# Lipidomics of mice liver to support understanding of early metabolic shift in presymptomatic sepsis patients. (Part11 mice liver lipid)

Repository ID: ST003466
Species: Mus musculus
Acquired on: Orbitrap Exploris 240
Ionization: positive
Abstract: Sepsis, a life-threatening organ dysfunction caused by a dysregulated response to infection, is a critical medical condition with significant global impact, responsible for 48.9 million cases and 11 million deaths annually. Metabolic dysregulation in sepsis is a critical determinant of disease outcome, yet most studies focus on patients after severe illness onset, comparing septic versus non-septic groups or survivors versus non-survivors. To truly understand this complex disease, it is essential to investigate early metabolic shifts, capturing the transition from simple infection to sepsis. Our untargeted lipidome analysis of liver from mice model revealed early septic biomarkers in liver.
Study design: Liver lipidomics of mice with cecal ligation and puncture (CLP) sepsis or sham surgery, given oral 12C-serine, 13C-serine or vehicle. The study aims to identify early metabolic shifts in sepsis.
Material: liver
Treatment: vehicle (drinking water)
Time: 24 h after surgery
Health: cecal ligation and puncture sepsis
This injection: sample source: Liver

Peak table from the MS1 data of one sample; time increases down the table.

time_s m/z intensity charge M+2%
332 783.110 2.4e5 1 70
332 790.212 1.6e6 1 63
332 767.136 2.5e5 1 62
333 517.903 5.8e5 2 -
333 636.520 1.8e5 1 -
336 768.555 7.7e5 1 20
336 738.507 1.4e6 1 12
337 942.228 4.9e5 - -
337 612.200 3.8e5 1 35
337 731.034 2.0e5 3 -
338 913.198 1.0e6 1 46
338 920.541 3.6e5 1 -
338 982.509 3.0e5 1 -
338 434.762 3.0e5 2 -
338 808.582 2.9e5 - -
338 726.530 2.3e5 - -
338 388.254 1.7e5 - -
339 868.525 1.1e6 1 27
339 912.197 1.0e6 - -
339 968.261 4.1e5 1 -
339 774.563 4.1e5 - -
339 986.532 3.5e5 1 39
339 888.623 3.0e5 1 -
339 258.098 2.3e5 - -
339 350.254 2.1e5 - -
339 954.243 2.0e5 1 66
339 207.645 2.0e5 - -
339 834.528 1.9e5 - -
339 1014.527 1.8e5 - -
339 759.227 1.8e5 - -
339 361.366 1.6e5 - -
339 650.499 1.6e5 - -
339 940.230 6.6e5 1 -
339 914.523 6.4e5 1 30
339 885.550 5.6e5 1 -
339 923.498 2.7e5 1 -
339 943.226 2.7e5 1 -
339 904.492 2.5e5 - -
339 910.510 2.1e5 - -
339 971.258 1.7e5 - -
339 499.741 1.7e5 - -
340 754.564 3.2e5 - -
340 806.496 3.2e5 1 -
340 228.105 1.8e5 - -
340 394.353 1.6e5 - -
341 202.078 1.9e6 1 -
341 907.532 5.0e5 1 -
341 203.086 4.5e5 - -
341 625.519 4.4e5 1 -
341 830.488 4.2e5 1 -
341 698.500 3.5e5 - -
341 699.503 2.5e5 - -
341 775.568 1.7e5 - -
341 802.535 3.6e5 1 -
341 857.514 3.3e5 1 -
341 748.545 2.0e5 - -
341 236.168 1.9e5 - -
341 616.463 1.9e5 - -
341 822.461 1.8e5 - -
342 835.533 6.0e5 1 16
342 575.503 4.3e5 1 -
342 719.541 2.2e5 - -
342 873.481 2.0e5 - -
343 812.523 7.7e5 1 18
343 742.244 1.4e6 1 47
343 752.521 4.7e5 1 -
343 953.040 1.7e5 - -
344 714.214 4.5e5 1 45
345 836.199 8.0e5 - -
345 837.199 7.3e5 1 39
345 865.231 3.6e5 1 41
345 864.231 3.4e5 - -
345 557.457 6.2e5 1 -
346 826.535 2.8e5 - -
349 912.197 1.4e6 1 77
349 940.228 9.1e5 1 63
349 968.260 6.6e5 1 76
349 954.243 2.3e5 1 71
349 933.127 1.6e5 1 66
349 689.559 1.0e6 1 12
351 654.247 7.7e5 1 38
351 810.528 3.6e5 1 -
351 883.530 1.5e5 - -
352 902.575 3.7e5 - -
353 878.575 7.2e5 1 18
353 760.512 1.9e5 1 -
353 861.549 1.8e5 1 -
354 814.535 2.0e5 1 -
355 517.902 2.4e5 2 -
357 790.211 1.0e6 1 58
357 804.225 3.2e5 - -
357 806.225 2.2e5 1 -
357 818.239 1.8e5 - -
357 819.243 1.7e5 1 40
357 762.180 1.5e6 1 62
357 756.482 2.5e5 1 -
357 783.110 1.9e5 1 75
359 593.157 3.1e5 - -
359 594.159 2.4e5 1 -
359 805.228 2.1e5 - -
359 592.494 3.2e5 - -
360 620.525 6.1e5 1 -
360 648.556 2.8e5 - -
360 572.438 1.7e5 - -
360 633.521 1.6e5 - -
360 557.456 6.1e5 1 -
360 597.449 4.4e5 1 -
360 634.541 2.3e5 1 -
361 908.494 3.0e5 - -
362 810.503 6.9e5 1 -
362 838.607 3.6e5 - -
362 964.517 2.9e5 - -
362 438.379 2.4e5 - -
362 819.515 7.1e5 1 -
362 896.538 4.0e5 - -
362 422.762 3.6e5 - -
362 887.513 3.4e5 - -
362 936.514 3.1e5 - -
362 958.508 3.0e5 - -
362 222.112 2.6e5 - -
363 702.214 1.8e6 - -
363 794.509 1.2e6 1 -
363 685.186 9.0e5 - -
363 870.523 4.1e5 - -
363 864.624 2.9e5 - -
363 841.510 2.9e5 - -
363 242.121 2.0e5 - -
364 703.214 1.3e6 1 39
364 686.185 7.9e5 - -
364 595.137 7.5e5 1 -
364 902.574 6.7e5 1 -
364 890.521 5.5e5 - -
364 730.245 4.4e5 - -
364 962.531 4.1e5 - -
364 818.511 1.5e6 - -
364 687.185 6.4e5 - -
364 864.508 6.0e5 - -
366 203.086 1.4e6 - -
366 818.211 8.6e5 - -
367 877.261 1.7e6 - -
367 864.266 1.1e6 - -
367 866.266 8.3e5 - -
367 299.062 8.1e5 - -
367 359.028 7.4e5 - -
367 445.120 6.0e5 - -
367 212.566 5.0e5 - -
367 227.450 4.8e5 - -
367 212.816 3.6e5 - -
367 372.101 3.4e5 - -
367 213.059 2.6e5 - -
368 851.144 1.9e6 1 -
368 817.213 1.7e6 - -
368 891.277 1.3e6 - -
368 857.203 7.1e5 - -
368 777.233 6.5e5 - -
368 922.290 5.8e5 - -
368 851.359 1.7e6 1 -
368 819.213 7.2e5 - -
368 268.978 5.5e5 - -
368 285.010 5.5e5 - -
368 223.064 5.3e5 - -
368 781.510 4.4e5 - -
368 213.065 4.1e5 - -
369 865.268 1.0e6 - -
369 858.247 9.1e5 - -
369 764.545 8.1e5 - -
369 867.265 5.1e5 - -
369 212.560 3.8e5 - -
369 304.300 2.7e5 - -
370 815.214 1.8e6 - -
370 355.070 1.1e6 - -
372 288.922 2.6e5 - -
372 564.251 2.5e5 - -
373 519.138 3.1e5 - -
373 620.524 1.7e5 - -
374 597.449 1.6e5 - -
374 654.246 2.3e5 - -
374 609.189 1.9e5 - -
374 762.820 1.9e5 - -
374 630.213 1.6e5 - -
375 747.260 3.9e5 1 -
375 708.170 3.9e5 - -
375 716.230 2.0e5 - -
376 724.145 1.1e6 - -
376 582.473 6.3e5 1 -
376 751.582 5.2e5 - -
376 734.243 5.0e5 1 -
376 376.295 3.8e5 - -
376 554.176 2.4e5 - -
376 758.277 2.3e5 - -
376 520.141 1.8e5 - -
376 595.137 1.9e6 1 39
376 723.143 1.4e6 - -
376 725.140 8.8e5 1 20
376 867.524 7.6e5 - -
376 410.762 6.1e5 - -
376 902.519 3.2e5 - -
376 389.397 2.9e5 - -
376 760.565 2.8e5 - -
376 468.390 2.4e5 - -
377 744.261 1.5e6 1 56
377 707.168 5.4e5 - -
377 810.529 4.9e5 1 -
377 856.491 4.1e5 - -
377 866.591 3.6e5 - -
377 759.281 1.8e5 - -
377 388.254 1.7e5 - -
377 596.222 1.7e5 - -
377 203.086 9.1e5 - -
377 801.544 6.7e5 1 -
377 966.528 5.3e5 1 -
377 805.051 5.2e5 - -
377 793.559 4.2e5 2 -
377 889.527 4.1e5 1 -
377 862.509 3.3e5 - -
377 814.573 2.9e5 - -
377 794.510 2.7e5 - -
377 841.626 2.7e5 - -
377 1002.498 2.3e5 - -
377 222.113 2.2e5 - -
377 563.074 2.0e5 - -
377 297.082 1.9e5 - -
377 283.175 1.8e5 - -
377 573.450 1.6e5 - -
378 872.539 9.6e5 1 29
378 938.532 6.1e5 1 -
378 727.533 4.9e5 - -
378 914.199 2.8e5 - -
378 475.741 2.6e5 - -
378 941.540 2.4e5 - -
378 792.551 2.3e5 - -
378 868.527 2.3e5 - -
378 476.306 1.8e5 - -
379 866.523 1.3e6 - -
379 934.511 6.5e5 1 -
379 890.576 6.1e5 - -
379 826.605 3.3e5 - -
379 470.369 2.5e5 - -
379 850.543 2.2e5 - -
379 836.200 1.3e6 1 54
379 840.624 6.5e5 - -
379 802.043 4.9e5 - -
379 740.547 4.2e5 - -
379 996.479 3.9e5 - -
379 411.264 2.4e5 - -
379 514.395 1.5e5 - -
380 726.529 6.7e5 - -
380 864.230 4.4e5 1 67
380 912.194 4.1e5 1 -
380 835.536 3.2e5 - -
380 864.515 2.8e5 - -
380 924.494 2.3e5 - -
381 274.274 2.6e5 - -
382 245.100 1.6e5 - -
383 844.584 1.6e5 - -
385 450.431 2.9e5 1 -
385 629.218 2.2e5 - -
387 626.216 1.6e6 1 33
387 760.198 2.4e5 1 -
387 654.246 2.3e5 - -
387 558.421 1.6e5 - -
389 786.504 5.4e5 - -
389 496.421 1.7e5 - -
389 779.236 1.6e5 - -
390 445.120 2.3e5 - -
391 760.492 3.0e5 1 -
391 787.507 2.9e5 - -
391 388.254 1.8e5 - -
391 716.230 5.6e5 - -
391 717.229 4.9e5 1 -
391 612.163 2.3e5 - -
391 684.203 2.0e5 - -
391 528.411 1.8e5 - -
392 685.186 1.6e6 - -
392 686.187 1.3e6 1 39
392 758.276 1.2e6 1 48
392 563.074 6.1e5 1 30
392 579.106 4.4e5 1 30
393 728.230 7.2e5 1 -
393 475.004 1.6e5 - -
393 651.145 5.4e5 1 41
393 288.922 3.7e5 - -
393 670.241 2.3e5 - -
393 686.556 1.8e5 - -
393 556.442 1.7e5 - -
394 798.529 8.8e5 1 -
394 742.561 8.0e5 1 -
394 834.590 7.7e5 - -
394 816.590 6.6e5 1 -
394 814.537 5.9e5 1 26
394 386.378 1.9e5 - -
394 866.575 1.8e5 - -
394 794.517 1.8e5 - -
394 854.566 1.7e5 - -
394 570.547 1.6e6 1 -
394 913.198 3.2e5 - -
394 840.507 3.0e5 - -
394 856.582 2.5e5 - -
394 258.098 1.9e5 - -
394 227.176 1.7e5 - -
394 408.368 1.6e5 - -
395 882.600 1.5e6 1 24
395 722.512 3.8e5 - -
395 282.905 3.3e5 - -
395 565.354 3.3e5 - -
395 227.450 2.0e5 - -
395 585.451 2.0e5 - -
395 623.502 1.9e5 - -
396 715.510 1.3e6 1 -
396 397.754 5.3e5 2 -
396 331.248 4.7e5 - -
396 214.918 3.6e5 - -
396 731.540 2.7e5 - -
396 242.121 2.5e5 - -
396 606.472 2.3e5 - -
396 718.583 2.1e5 - -
396 239.149 1.7e5 - -
396 788.522 7.9e5 1 -
396 824.541 6.5e5 - -
396 391.754 3.0e5 - -
396 388.731 2.3e5 - -
396 338.342 2.3e5 - -
396 750.507 2.2e5 - -
396 424.363 1.7e5 - -
397 819.573 4.6e5 - -
397 401.738 4.0e5 - -
397 912.196 3.6e5 - -
397 914.196 3.0e5 1 -
397 232.928 1.9e5 - -
397 484.384 1.8e5 - -
397 570.458 1.8e5 - -
397 255.944 1.7e5 - -
398 768.553 1.3e6 - -
398 858.600 1.3e6 1 -
398 762.507 8.9e5 - -
398 767.537 6.6e5 - -
398 842.591 4.0e5 - -
398 502.293 2.8e5 - -
398 820.583 5.9e5 1 -
399 722.548 8.7e5 2 -
399 659.993 3.1e5 - -
400 962.530 1.0e6 - -
401 896.538 1.3e6 - -
401 774.548 1.0e6 - -
404 827.048 1.9e6 - -
404 1232.835 1.6e6 - -
408 1222.344 1.9e6 - -
408 831.563 1.8e6 - -
410 745.554 1.1e6 - -
410 1270.319 1.0e6 - -
411 896.539 1.4e6 - -
411 990.526 9.3e5 - -
411 958.510 7.7e5 - -
412 886.511 5.9e5 1 -
412 708.545 4.1e5 - -
413 831.069 4.3e5 - -
413 776.233 3.3e5 - -
414 389.397 2.6e5 - -
415 781.558 3.5e5 - -
415 554.176 2.7e5 - -
415 988.548 8.8e5 - -
415 841.561 7.9e5 1 -
415 760.629 4.3e5 - -
415 773.578 3.2e5 - -
415 227.451 3.1e5 - -
415 991.550 2.7e5 - -
416 1267.842 5.8e5 - -
416 758.561 2.7e5 - -
417 1016.541 7.6e5 1 -
417 839.052 4.9e5 - -
417 1246.853 4.2e5 - -
417 855.516 2.4e5 - -
417 918.542 2.4e5 - -
417 1281.345 4.6e5 - -
417 1271.354 4.2e5 - -
417 894.544 2.8e5 - -
418 794.568 1.8e6 1 24
418 858.526 1.6e6 - -
418 764.522 1.5e6 1 -
418 922.556 1.1e6 1 -
418 851.559 1.1e6 2 -
418 839.552 9.5e5 - -
418 1280.842 7.4e5 - -
418 208.149 6.7e5 - -
418 896.473 4.4e5 - -
418 208.400 3.7e5 - -
418 864.528 3.6e5 - -
418 208.143 3.6e5 - -
418 703.214 3.4e5 - -
418 214.918 2.6e5 - -
419 855.068 9.5e5 - -
419 435.770 8.9e5 2 -
419 984.525 5.6e5 1 -
419 1267.344 4.9e5 1 -
419 1247.358 4.4e5 - -
419 790.538 4.3e5 1 -
419 901.560 3.9e5 - -
419 1259.360 3.8e5 2 -
419 916.536 1.6e6 1 -
419 843.573 9.7e5 2 -
